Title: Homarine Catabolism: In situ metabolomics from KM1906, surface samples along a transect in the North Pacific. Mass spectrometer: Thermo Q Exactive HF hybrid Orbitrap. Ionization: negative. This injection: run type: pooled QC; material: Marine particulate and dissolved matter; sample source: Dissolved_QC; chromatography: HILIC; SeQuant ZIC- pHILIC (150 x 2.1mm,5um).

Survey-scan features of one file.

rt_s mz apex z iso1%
1123 120.056 4.2e5 - -
1123 122.035 4.1e5 - -
1123 130.040 3.8e5 - -
1123 131.035 3.7e5 - -
1124 61.987 1.5e6 - -
1129 88.987 6.9e5 - -
1130 107.036 1.1e6 - -
1131 116.927 8.2e5 - -
1132 109.040 1.3e6 - -
1132 66.009 3.3e5 - -
1134 61.987 1.5e6 - -
1137 107.035 1.3e6 - -
1137 109.040 1.3e6 1 8
1137 68.013 5.2e5 - -
1137 81.045 2.9e5 - -
1138 132.056 8.2e5 - -
1138 122.035 3.6e5 - -
1138 66.009 3.3e5 - -
1138 159.067 2.8e5 - -
1140 184.937 4.3e5 - -
1145 88.987 6.3e5 - -
1146 116.927 7.0e5 - -
1149 61.987 1.8e6 - -
1149 122.035 3.6e5 - -
1150 107.036 1.0e6 - -
1153 95.979 9.2e5 - -
1153 96.976 6.0e5 - -
1158 61.987 1.4e6 - -
1163 96.976 7.5e5 - -
1164 122.035 3.1e5 - -
1166 61.987 1.5e6 - -
1166 95.979 8.5e5 - -
1166 116.927 6.6e5 - -
1167 109.040 1.1e6 - -
1170 107.036 7.6e5 - -
1183 80.964 6.2e5 - -
1185 100.985 4.4e5 - -
1186 120.056 5.1e5 - -
1186 66.009 3.1e5 - -
1189 61.987 1.5e6 - -
1191 109.040 1.7e6 - -
1191 61.987 1.6e6 - -
1192 80.964 4.3e5 - -
1192 65.997 3.1e5 - -
1193 116.927 7.5e5 - -
1196 95.979 9.3e5 - -
1197 96.976 6.5e5 - -
1200 105.045 4.3e5 - -
1201 109.040 1.6e6 - -
1201 91.029 8.0e5 1 5
1202 132.056 1.1e6 1 12
1202 96.976 6.0e5 - -
1204 116.927 6.7e5 - -
1204 61.001 3.2e5 - -
1205 61.987 1.4e6 - -
1208 83.024 1.1e6 - -
1212 96.976 5.8e5 - -
1212 91.021 3.0e5 - -
1219 83.024 1.2e6 - -
1219 136.051 5.2e5 - -
1219 122.035 4.6e5 - -
1219 66.009 3.6e5 - -
1219 107.024 3.4e5 - -
1219 82.040 3.1e5 - -
1224 61.987 1.7e6 - -
1224 116.927 7.6e5 - -
1229 96.976 6.1e5 - -
1231 95.979 9.2e5 - -
1232 61.987 1.6e6 - -
1238 96.976 6.2e5 - -
1239 61.987 1.5e6 - -
1241 96.976 6.7e5 - -
1245 61.001 2.8e5 - -
1252 96.976 6.6e5 - -
1253 61.987 1.5e6 - -
1254 132.056 9.8e5 - -
1257 109.040 2.3e6 - -
1257 83.024 1.9e6 - -
1257 132.056 1.3e6 - -
1257 91.029 1.0e6 - -
1257 136.051 7.3e5 1 10
1257 122.035 7.3e5 - -
1257 82.029 6.6e5 - -
1257 118.040 4.7e5 - -
1257 98.024 3.7e5 - -
1257 108.019 3.2e5 - -
1262 116.928 6.9e5 - -
1265 109.040 1.6e6 - -
1265 96.976 5.8e5 - -
1270 61.987 1.5e6 - -
1270 83.024 1.4e6 1 5
1271 109.040 1.6e6 - -
1271 132.056 1.0e6 - -
1271 92.024 6.4e5 - -
1272 96.976 6.1e5 - -
1276 95.979 1.1e6 - -
1276 96.976 6.9e5 - -
1287 61.987 1.5e6 - -
1287 96.976 6.6e5 - -
1287 115.075 3.9e5 - -
1289 91.029 9.1e5 - -
1291 61.987 1.5e6 - -
1291 82.029 6.4e5 - -
1292 83.024 1.6e6 1 4
1292 122.035 7.4e5 - -
1292 66.009 6.3e5 - -
1299 122.035 4.4e5 - -
1303 96.976 6.3e5 - -
1304 61.987 1.5e6 - -
1312 132.056 1.3e6 - -
1313 91.029 1.1e6 - -
1313 105.045 5.5e5 - -
1315 61.987 1.5e6 - -
